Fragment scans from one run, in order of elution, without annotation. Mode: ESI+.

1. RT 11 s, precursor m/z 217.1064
98.974 = 999 / 158.009 = 831 / 157.015 = 222 / 59.062 = 141 / 155.069 = 114 / 173.077 = 101 / 175.983 = 92 / 199.086 = 65 / 199.035 = 61 / 156.928 = 57 / 116.984 = 54 / 129.066 = 54 / 115.960 = 53 / 200.123 = 50

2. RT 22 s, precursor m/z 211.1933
88.111 = 999 / 211.190 = 287 / 194.076 = 82 / 193.083 = 76 / 193.120 = 72 / 149.058 = 56 / 169.096 = 50 / 165.087 = 48 / 169.981 = 47 / 91.056 = 44 / 105.032 = 35

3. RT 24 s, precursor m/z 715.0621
332.893 = 999 / 234.917 = 961 / 292.873 = 840 / 616.818 = 621 / 136.939 = 583 / 316.920 = 573 / 308.849 = 558 / 518.847 = 521 / 334.892 = 472 / 616.852 = 430 / 294.873 = 413 / 236.916 = 357 / 488.829 = 341 / 516.870 = 340

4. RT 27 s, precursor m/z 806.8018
806.803 = 999 / 610.848 = 746 / 512.872 = 542 / 332.893 = 525 / 626.825 = 329 / 528.849 = 321 / 414.896 = 261 / 234.917 = 255 / 316.920 = 254 / 708.830 = 227 / 430.874 = 127 / 136.939 = 54 / 218.942 = 51 / 708.732 = 24

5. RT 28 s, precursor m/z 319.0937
319.096 = 999 / 138.938 = 260 / 136.939 = 251 / 220.940 = 144 / 236.914 = 84 / 274.910 = 83 / 218.942 = 70 / 234.914 = 69 / 220.901 = 55 / 94.930 = 40 / 122.923 = 29 / 221.031 = 15 / 160.901 = 14 / 176.932 = 13

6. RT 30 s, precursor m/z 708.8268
453.171 = 999 / 425.133 = 400 / 610.856 = 283 / 332.892 = 247 / 234.914 = 180 / 316.924 = 156 / 426.131 = 137 / 512.872 = 130 / 323.155 = 129 / 454.170 = 80 / 610.826 = 79 / 550.838 = 75 / 316.909 = 71 / 176.875 = 67

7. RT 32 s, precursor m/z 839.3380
453.166 = 999 / 425.135 = 507 / 839.340 = 131

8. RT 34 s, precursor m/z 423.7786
239.151 = 999 / 389.220 = 665 / 364.059 = 321 / 152.887 = 313 / 326.213 = 304 / 133.082 = 292 / 351.096 = 158 / 144.924 = 101

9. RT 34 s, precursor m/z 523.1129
425.136 = 999 / 523.115 = 118 / 455.168 = 47 / 463.083 = 30

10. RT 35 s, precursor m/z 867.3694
453.166 = 999 / 867.372 = 141 / 454.395 = 84 / 454.883 = 67 / 454.057 = 63 / 454.724 = 59 / 451.729 = 41

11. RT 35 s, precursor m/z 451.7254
435.170 = 999 / 435.180 = 999 / 434.326 = 399 / 416.294 = 195 / 135.076 = 167

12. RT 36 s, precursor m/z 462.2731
462.276 = 999 / 417.218 = 362 / 119.085 = 137 / 120.089 = 92 / 416.216 = 65 / 135.080 = 43 / 282.144 = 24 / 136.082 = 22 / 121.091 = 20 / 283.140 = 17 / 399.205 = 17 / 445.119 = 16

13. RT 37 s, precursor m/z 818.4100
415.212 = 999 / 432.239 = 611 / 818.412 = 396 / 387.180 = 264 / 404.207 = 192 / 119.085 = 104 / 281.138 = 57

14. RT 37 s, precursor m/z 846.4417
415.211 = 999 / 432.238 = 625 / 846.442 = 204 / 281.138 = 158 / 119.085 = 143 / 135.080 = 67 / 397.201 = 63 / 295.117 = 57

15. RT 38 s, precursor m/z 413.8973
263.128 = 999 / 119.089 = 492 / 88.113 = 434 / 397.192 = 307 / 396.197 = 306 / 107.090 = 266 / 119.079 = 224 / 177.086 = 205 / 145.092 = 185 / 280.151 = 86

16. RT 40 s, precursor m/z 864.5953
415.209 = 999 / 416.213 = 959 / 417.217 = 806 / 453.168 = 780 / 433.243 = 617 / 864.604 = 528 / 434.242 = 491 / 689.654 = 401 / 432.215 = 344 / 450.164 = 327 / 432.235 = 294 / 454.166 = 279 / 450.276 = 243 / 450.219 = 216

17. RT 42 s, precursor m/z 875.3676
875.358 = 999 / 690.647 = 120 / 461.268 = 59 / 460.264 = 47 / 415.211 = 23 / 416.214 = 22 / 443.207 = 22 / 444.209 = 20 / 689.643 = 17 / 432.237 = 10 / 433.239 = 10 / 839.346 = 7 / 569.231 = 6 / 453.169 = 6

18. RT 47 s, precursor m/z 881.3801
467.183 = 999 / 881.380 = 328 / 453.165 = 307

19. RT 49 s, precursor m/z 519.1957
437.194 = 999 / 519.196 = 308 / 459.176 = 199 / 416.216 = 93 / 502.287 = 59

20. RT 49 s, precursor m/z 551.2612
551.261 = 999 / 453.164 = 759 / 491.124 = 257 / 59.063 = 43 / 136.939 = 27 / 137.070 = 24

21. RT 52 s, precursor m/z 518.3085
415.209 = 999 / 518.312 = 877 / 501.286 = 555 / 119.085 = 315 / 135.079 = 91 / 281.138 = 76 / 297.134 = 39 / 103.086 = 34

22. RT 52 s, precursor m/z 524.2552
451.165 = 999 / 524.255 = 237 / 395.102 = 157 / 331.131 = 101 / 507.227 = 84 / 387.195 = 77 / 433.154 = 67 / 377.090 = 45

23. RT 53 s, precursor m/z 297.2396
150.026 = 999 / 149.023 = 998 / 297.240 = 494 / 280.163 = 386 / 279.231 = 346 / 206.089 = 316 / 205.087 = 118 / 281.052 = 39 / 243.211 = 35 / 109.101 = 35 / 121.030 = 34 / 135.114 = 33 / 252.192 = 31 / 261.215 = 30

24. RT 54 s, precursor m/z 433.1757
416.215 = 999 / 119.086 = 462 / 120.089 = 255 / 135.080 = 203 / 282.142 = 175 / 281.139 = 113 / 136.084 = 112 / 415.211 = 92 / 133.065 = 83 / 134.068 = 46 / 398.206 = 34 / 107.085 = 34

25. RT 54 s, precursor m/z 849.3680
435.160 = 999 / 849.377 = 361 / 437.193 = 303 / 453.168 = 179 / 416.218 = 53 / 417.218 = 46

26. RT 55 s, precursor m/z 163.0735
163.075 = 999 / 105.034 = 734 / 77.040 = 475 / 120.081 = 31

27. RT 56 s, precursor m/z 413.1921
413.196 = 999 / 133.064 = 842 / 279.123 = 637 / 115.077 = 139 / 395.186 = 128 / 119.089 = 104 / 135.081 = 90 / 129.053 = 86 / 263.124 = 82 / 263.135 = 75 / 151.079 = 57 / 107.090 = 40 / 307.130 = 35 / 301.140 = 35

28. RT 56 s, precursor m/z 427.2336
427.234 = 999 / 59.062 = 159 / 410.318 = 156 / 119.086 = 83 / 283.175 = 32 / 284.180 = 24 / 409.318 = 19 / 262.981 = 18 / 286.245 = 16 / 133.082 = 15 / 88.115 = 14 / 345.225 = 12 / 89.062 = 11 / 133.071 = 10

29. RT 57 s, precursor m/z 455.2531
455.253 = 999 / 59.063 = 314

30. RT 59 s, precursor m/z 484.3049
484.303 = 999 / 88.112 = 374 / 327.201 = 47 / 482.765 = 20 / 133.087 = 18 / 467.359 = 13

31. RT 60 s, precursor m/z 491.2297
491.232 = 999 / 59.062 = 129 / 409.173 = 21 / 280.128 = 11 / 283.095 = 8 / 435.205 = 7 / 430.941 = 7 / 371.222 = 7

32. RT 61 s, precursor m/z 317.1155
317.115 = 999 / 282.250 = 564 / 300.258 = 289 / 281.249 = 88 / 264.239 = 71 / 256.962 = 48 / 246.230 = 44 / 254.253 = 34 / 257.261 = 28 / 299.265 = 28 / 81.073 = 18 / 95.084 = 18

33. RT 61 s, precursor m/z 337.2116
337.210 = 999 / 59.063 = 520 / 133.065 = 103 / 187.110 = 59 / 159.115 = 52 / 279.086 = 40 / 119.085 = 29 / 216.943 = 17

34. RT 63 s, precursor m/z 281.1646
151.028 = 999 / 150.027 = 820 / 149.023 = 559 / 281.162 = 373 / 207.090 = 248 / 206.088 = 84 / 135.080 = 74 / 263.236 = 73 / 205.089 = 57 / 253.249 = 45 / 133.065 = 42 / 245.223 = 40 / 122.031 = 39 / 81.071 = 38

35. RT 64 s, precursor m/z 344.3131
327.080 = 999 / 327.008 = 260 / 251.001 = 157 / 174.993 = 97 / 98.984 = 87 / 327.249 = 79 / 295.232 = 73 / 164.082 = 72 / 327.179 = 66 / 163.075 = 63 / 152.064 = 52 / 327.195 = 48 / 233.039 = 33 / 284.943 = 33

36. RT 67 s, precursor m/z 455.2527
455.252 = 999 / 59.063 = 307 / 314.244 = 32 / 395.176 = 24 / 438.358 = 16 / 283.287 = 13 / 119.082 = 12 / 282.290 = 9

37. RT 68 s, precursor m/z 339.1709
339.174 = 999 / 227.044 = 920 / 283.111 = 787 / 256.964 = 299 / 219.014 = 235 / 129.068 = 190 / 321.252 = 164 / 128.058 = 163 / 59.064 = 150 / 321.197 = 149 / 158.998 = 135 / 283.092 = 124 / 303.234 = 116 / 278.947 = 111

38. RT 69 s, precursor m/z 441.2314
441.235 = 999 / 424.339 = 471 / 119.084 = 224 / 59.064 = 187 / 283.173 = 158 / 284.174 = 143 / 423.336 = 123 / 177.112 = 99 / 383.303 = 88 / 89.061 = 67 / 321.207 = 62 / 133.083 = 45 / 381.263 = 39 / 102.128 = 35

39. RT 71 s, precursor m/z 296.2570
149.023 = 999 / 279.158 = 236 / 205.086 = 159 / 296.257 = 105

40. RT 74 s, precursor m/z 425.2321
133.064 = 999 / 291.159 = 693 / 187.110 = 266 / 159.119 = 233 / 85.030 = 185 / 233.116 = 176 / 135.080 = 163 / 177.131 = 126 / 249.109 = 105 / 379.233 = 97 / 99.047 = 76 / 141.096 = 74 / 141.087 = 68 / 379.219 = 59

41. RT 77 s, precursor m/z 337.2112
59.063 = 999 / 337.214 = 646 / 279.095 = 107 / 133.066 = 77 / 201.043 = 53 / 216.950 = 46

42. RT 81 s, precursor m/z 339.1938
283.147 = 999 / 321.277 = 984 / 256.970 = 910 / 256.955 = 579 / 205.119 = 524 / 119.082 = 521 / 219.020 = 517 / 278.956 = 500 / 98.976 = 473 / 133.066 = 422 / 59.064 = 387 / 153.058 = 370 / 60.086 = 348 / 303.269 = 347

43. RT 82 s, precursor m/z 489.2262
489.225 = 999 / 59.062 = 240 / 472.275 = 119 / 249.112 = 100 / 416.210 = 87 / 133.064 = 64 / 250.119 = 61 / 119.085 = 49 / 392.350 = 34 / 309.169 = 25 / 135.082 = 24 / 431.170 = 22 / 134.071 = 22 / 231.104 = 22

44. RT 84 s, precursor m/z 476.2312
431.173 = 999 / 476.235 = 534 / 459.270 = 63 / 441.323 = 59 / 435.113 = 48 / 435.133 = 41 / 223.050 = 35 / 375.110 = 35 / 243.017 = 31

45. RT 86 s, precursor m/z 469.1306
469.134 = 999 / 349.167 = 234 / 409.225 = 64 / 409.165 = 26 / 85.029 = 20 / 409.107 = 17 / 59.065 = 15 / 283.170 = 14 / 383.132 = 11 / 284.180 = 10 / 196.175 = 8 / 86.033 = 8

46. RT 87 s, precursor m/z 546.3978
546.396 = 999 / 529.377 = 273 / 184.074 = 92 / 403.227 = 72 / 291.233 = 66 / 529.266 = 38 / 133.085 = 31 / 426.156 = 25 / 177.113 = 25 / 247.204 = 24 / 335.259 = 19 / 89.061 = 19 / 459.253 = 16 / 165.090 = 15

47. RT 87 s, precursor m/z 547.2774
547.275 = 999 / 530.378 = 132 / 59.062 = 73 / 119.084 = 44 / 184.075 = 40 / 291.229 = 24 / 404.229 = 21 / 530.257 = 20 / 403.229 = 18 / 383.148 = 17 / 133.085 = 15 / 425.173 = 14 / 529.364 = 13 / 292.235 = 13

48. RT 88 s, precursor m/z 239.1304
163.074 = 999 / 197.098 = 617 / 105.034 = 540 / 155.050 = 239 / 222.162 = 211 / 221.149 = 184 / 203.183 = 176 / 169.099 = 173 / 127.057 = 160 / 152.077 = 153 / 170.078 = 150 / 59.050 = 122 / 179.076 = 118 / 155.095 = 110

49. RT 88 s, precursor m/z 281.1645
151.028 = 999 / 150.026 = 680 / 149.023 = 544 / 281.165 = 307 / 207.091 = 189 / 121.025 = 53 / 206.086 = 49 / 205.086 = 42 / 122.032 = 41

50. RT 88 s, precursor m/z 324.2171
324.214 = 999 / 149.023 = 726 / 279.160 = 507 / 205.084 = 236 / 279.091 = 42 / 307.263 = 28

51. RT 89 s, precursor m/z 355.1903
273.182 = 999 / 159.116 = 672 / 221.116 = 443 / 119.089 = 311 / 337.259 = 287 / 133.064 = 227 / 149.022 = 207 / 59.063 = 197 / 338.202 = 173 / 131.084 = 152 / 255.130 = 150 / 205.127 = 134 / 319.271 = 112 / 295.216 = 107

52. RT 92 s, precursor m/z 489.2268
489.225 = 999 / 105.069 = 191 / 383.151 = 69 / 249.104 = 54 / 119.049 = 53 / 59.062 = 52 / 472.283 = 42 / 416.221 = 40 / 415.204 = 39 / 369.154 = 33 / 416.202 = 31 / 369.176 = 27 / 341.137 = 26 / 293.102 = 26

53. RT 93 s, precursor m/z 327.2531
327.250 = 999 / 267.162 = 735 / 98.984 = 525 / 250.996 = 422 / 174.991 = 274 / 215.025 = 223 / 310.233 = 168 / 152.061 = 164 / 119.084 = 146 / 309.287 = 123 / 251.043 = 94 / 153.067 = 82 / 268.165 = 76 / 137.097 = 64

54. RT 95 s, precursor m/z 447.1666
447.171 = 999 / 267.162 = 338 / 327.184 = 95 / 388.258 = 77 / 391.113 = 60 / 327.195 = 56 / 387.197 = 45 / 391.096 = 38 / 327.232 = 34 / 59.061 = 32 / 147.119 = 31 / 149.023 = 27 / 365.122 = 22 / 240.998 = 21

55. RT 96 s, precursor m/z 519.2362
460.250 = 999 / 519.241 = 454 / 459.245 = 221 / 104.107 = 100 / 314.278 = 84 / 146.980 = 60 / 59.063 = 55 / 416.225 = 47 / 437.193 = 46

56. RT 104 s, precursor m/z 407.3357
239.151 = 999 / 129.099 = 407 / 89.061 = 228 / 195.115 = 211 / 133.089 = 209 / 155.009 = 145 / 312.186 = 142 / 177.115 = 134 / 347.129 = 113 / 85.107 = 74 / 149.028 = 74 / 301.124 = 70 / 301.143 = 70 / 129.053 = 69

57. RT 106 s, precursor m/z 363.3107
195.123 = 999 / 363.306 = 914 / 281.174 = 335 / 89.063 = 221 / 280.176 = 155 / 285.169 = 122 / 133.084 = 88 / 328.267 = 84 / 242.989 = 64 / 328.239 = 56 / 240.909 = 48 / 303.155 = 36 / 296.226 = 35 / 107.069 = 32

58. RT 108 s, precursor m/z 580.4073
522.354 = 999 / 580.403 = 170 / 301.141 = 124 / 184.072 = 124 / 302.143 = 111 / 539.137 = 49 / 550.168 = 42 / 504.341 = 39

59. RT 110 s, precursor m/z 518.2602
518.259 = 999 / 459.248 = 784 / 457.203 = 717 / 475.216 = 165 / 104.107 = 84 / 321.213 = 80 / 313.272 = 64 / 475.243 = 53 / 146.979 = 40 / 401.169 = 39 / 415.212 = 27 / 119.084 = 26 / 161.965 = 26 / 381.300 = 24

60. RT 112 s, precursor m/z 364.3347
151.095 = 999 / 252.052 = 642 / 347.175 = 633 / 195.120 = 560 / 304.225 = 498 / 329.253 = 452 / 323.191 = 416 / 347.247 = 377 / 156.135 = 348 / 347.290 = 343 / 282.184 = 334 / 251.043 = 292 / 329.193 = 288 / 241.218 = 224

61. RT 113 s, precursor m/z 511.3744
184.073 = 999 / 185.077 = 276 / 493.349 = 111 / 370.292 = 66 / 124.999 = 40 / 368.288 = 34

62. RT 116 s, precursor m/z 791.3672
457.148 = 999 / 513.212 = 897 / 791.367 = 631 / 606.554 = 575 / 605.541 = 60 / 282.282 = 33

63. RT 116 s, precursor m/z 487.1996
487.200 = 999 / 219.054 = 102 / 353.127 = 74 / 444.285 = 23 / 301.140 = 16 / 444.265 = 16 / 444.276 = 15 / 59.064 = 12 / 293.183 = 11 / 426.251 = 10

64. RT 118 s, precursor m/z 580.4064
522.357 = 999 / 301.142 = 369 / 302.146 = 325 / 580.403 = 197 / 184.073 = 128 / 459.214 = 52 / 537.256 = 52 / 518.258 = 43 / 504.345 = 38 / 88.114 = 37 / 436.172 = 35

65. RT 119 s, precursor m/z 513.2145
457.151 = 999 / 513.212 = 456

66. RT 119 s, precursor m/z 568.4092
510.354 = 999 / 568.407 = 185 / 184.072 = 116 / 492.344 = 56

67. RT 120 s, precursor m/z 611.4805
611.480 = 999 / 510.356 = 271 / 184.071 = 39 / 549.293 = 34 / 59.063 = 33 / 555.146 = 31 / 532.340 = 23 / 511.353 = 23 / 473.252 = 20 / 492.338 = 19 / 104.105 = 18 / 529.169 = 17 / 355.069 = 16 / 527.222 = 16

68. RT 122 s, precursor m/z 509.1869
368.288 = 999 / 509.181 = 220 / 367.288 = 191 / 453.119 = 98 / 397.062 = 43 / 223.051 = 40

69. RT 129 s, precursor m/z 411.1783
411.178 = 999 / 133.064 = 525 / 296.182 = 143 / 310.175 = 67 / 369.125 = 59 / 304.689 = 52 / 310.160 = 52 / 105.070 = 47 / 89.061 = 43 / 304.698 = 40 / 213.090 = 33 / 394.329 = 30 / 111.044 = 24 / 107.083 = 24

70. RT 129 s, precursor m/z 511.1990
511.197 = 999 / 184.073 = 599 / 493.347 = 331 / 455.134 = 283 / 185.076 = 168 / 104.108 = 130 / 328.292 = 33 / 105.112 = 32 / 125.000 = 31 / 492.344 = 30 / 86.098 = 20

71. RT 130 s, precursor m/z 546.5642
443.243 = 999 / 529.363 = 898 / 487.272 = 664 / 487.257 = 652 / 59.063 = 590 / 487.290 = 543 / 503.258 = 442 / 425.233 = 380 / 387.207 = 363 / 486.270 = 353 / 531.277 = 340 / 341.301 = 273 / 493.380 = 219 / 488.264 = 217

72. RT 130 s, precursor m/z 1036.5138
531.274 = 999 / 548.299 = 498 / 1036.506 = 484 / 397.200 = 66 / 506.360 = 50 / 119.085 = 34 / 411.182 = 31

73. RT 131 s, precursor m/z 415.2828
415.278 = 999 / 295.193 = 543 / 119.086 = 261 / 355.214 = 124 / 355.250 = 39 / 135.079 = 23 / 313.212 = 21 / 281.139 = 20

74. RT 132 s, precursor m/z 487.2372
487.236 = 999 / 444.254 = 767 / 235.109 = 360 / 281.071 = 275 / 443.252 = 154 / 217.099 = 138 / 426.248 = 65 / 151.051 = 60 / 176.992 = 55

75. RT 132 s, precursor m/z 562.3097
502.256 = 999 / 441.206 = 586 / 531.272 = 51 / 459.214 = 38 / 503.261 = 32

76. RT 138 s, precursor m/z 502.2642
502.267 = 999 / 441.208 = 196 / 459.236 = 107 / 485.215 = 98 / 429.152 = 38 / 485.336 = 37 / 161.967 = 21 / 429.172 = 17 / 443.272 = 15 / 297.128 = 14 / 88.111 = 13 / 223.052 = 12 / 271.212 = 11 / 485.289 = 10

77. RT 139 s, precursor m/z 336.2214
295.193 = 999 / 336.218 = 104 / 313.203 = 83 / 319.274 = 44 / 151.098 = 33

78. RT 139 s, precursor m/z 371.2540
371.255 = 999 / 59.062 = 72 / 129.058 = 63 / 295.189 = 40 / 329.249 = 37 / 354.275 = 36 / 354.349 = 20 / 111.041 = 20 / 330.248 = 20 / 101.063 = 16 / 239.127 = 13 / 194.201 = 11 / 354.337 = 10 / 353.160 = 10

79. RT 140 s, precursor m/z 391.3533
149.022 = 999 / 391.352 = 237 / 167.033 = 176 / 59.064 = 83 / 279.157 = 70

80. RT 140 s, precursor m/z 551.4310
534.289 = 999 / 551.435 = 672 / 295.193 = 556 / 119.087 = 168 / 464.313 = 114 / 238.171 = 109 / 237.159 = 92 / 399.209 = 85 / 309.132 = 69 / 120.088 = 66 / 491.235 = 65 / 133.063 = 46 / 184.071 = 45 / 414.203 = 42

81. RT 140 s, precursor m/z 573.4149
573.414 = 999 / 453.182 = 189 / 317.181 = 55 / 513.229 = 41 / 513.136 = 35 / 217.056 = 33 / 295.185 = 28 / 261.042 = 17 / 513.202 = 16 / 59.062 = 12 / 528.356 = 12 / 453.216 = 12 / 411.169 = 11 / 295.149 = 9

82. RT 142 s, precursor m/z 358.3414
341.096 = 999 / 358.340 = 400 / 59.063 = 351 / 256.964 = 245 / 313.150 = 43 / 152.062 = 41 / 228.093 = 40 / 229.046 = 40 / 341.322 = 37 / 149.022 = 31

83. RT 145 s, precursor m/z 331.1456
331.145 = 999 / 235.149 = 687 / 220.124 = 674 / 205.101 = 115 / 251.140 = 85 / 314.153 = 79 / 149.024 = 71 / 225.069 = 69 / 223.147 = 58 / 98.984 = 53 / 236.118 = 50 / 234.139 = 42 / 219.113 = 40 / 221.099 = 37

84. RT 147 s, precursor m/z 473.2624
473.260 = 999 / 59.062 = 166 / 471.758 = 7 / 413.277 = 6 / 411.278 = 6 / 353.193 = 6

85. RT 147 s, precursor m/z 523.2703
523.272 = 999 / 403.213 = 150 / 59.062 = 97 / 184.070 = 40 / 463.237 = 31 / 331.142 = 21 / 463.148 = 20 / 185.076 = 19 / 321.222 = 19 / 177.121 = 14 / 463.289 = 13 / 327.196 = 12 / 235.144 = 10 / 327.208 = 8

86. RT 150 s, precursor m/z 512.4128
512.413 = 999 / 327.204 = 336 / 184.072 = 134 / 495.380 = 100 / 494.352 = 87 / 495.246 = 73 / 469.286 = 69 / 469.264 = 67 / 321.211 = 66 / 495.403 = 46 / 177.113 = 33 / 221.133 = 30 / 133.086 = 28 / 510.795 = 28

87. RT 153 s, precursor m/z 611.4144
611.415 = 999 / 524.369 = 157 / 526.295 = 36 / 59.065 = 28 / 507.172 = 18 / 609.470 = 16 / 567.242 = 9 / 551.305 = 9 / 184.066 = 9 / 465.245 = 8 / 566.354 = 6 / 551.223 = 6

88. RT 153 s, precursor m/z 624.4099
624.411 = 999 / 59.063 = 176 / 562.326 = 65 / 329.008 = 45 / 504.303 = 44 / 564.330 = 31 / 524.362 = 22 / 459.231 = 21 / 564.250 = 16 / 564.305 = 8 / 532.277 = 8

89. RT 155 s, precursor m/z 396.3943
396.396 = 999 / 353.351 = 368 / 310.306 = 169 / 308.293 = 105 / 70.066 = 91 / 295.194 = 86 / 361.266 = 39 / 339.332 = 29 / 379.319 = 26 / 379.296 = 20 / 336.194 = 19 / 118.085 = 15 / 98.092 = 13 / 353.387 = 13

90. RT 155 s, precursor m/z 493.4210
493.419 = 999 / 59.062 = 111 / 434.260 = 57 / 377.092 = 52 / 163.013 = 26 / 449.257 = 23 / 476.302 = 18 / 433.269 = 17 / 87.100 = 13 / 86.098 = 13 / 491.864 = 12 / 103.135 = 11 / 102.125 = 10 / 433.158 = 9

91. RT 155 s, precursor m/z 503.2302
377.091 = 999 / 503.227 = 892 / 321.028 = 385 / 433.151 = 302 / 433.178 = 114 / 323.227 = 105 / 147.016 = 83 / 88.114 = 49

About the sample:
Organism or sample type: Mus musculus
Treatment: high-fat diet, diet reversed to control
Time: 24 weeks of age
Strain: C57BL/6
Material: sciatic nerve
Title: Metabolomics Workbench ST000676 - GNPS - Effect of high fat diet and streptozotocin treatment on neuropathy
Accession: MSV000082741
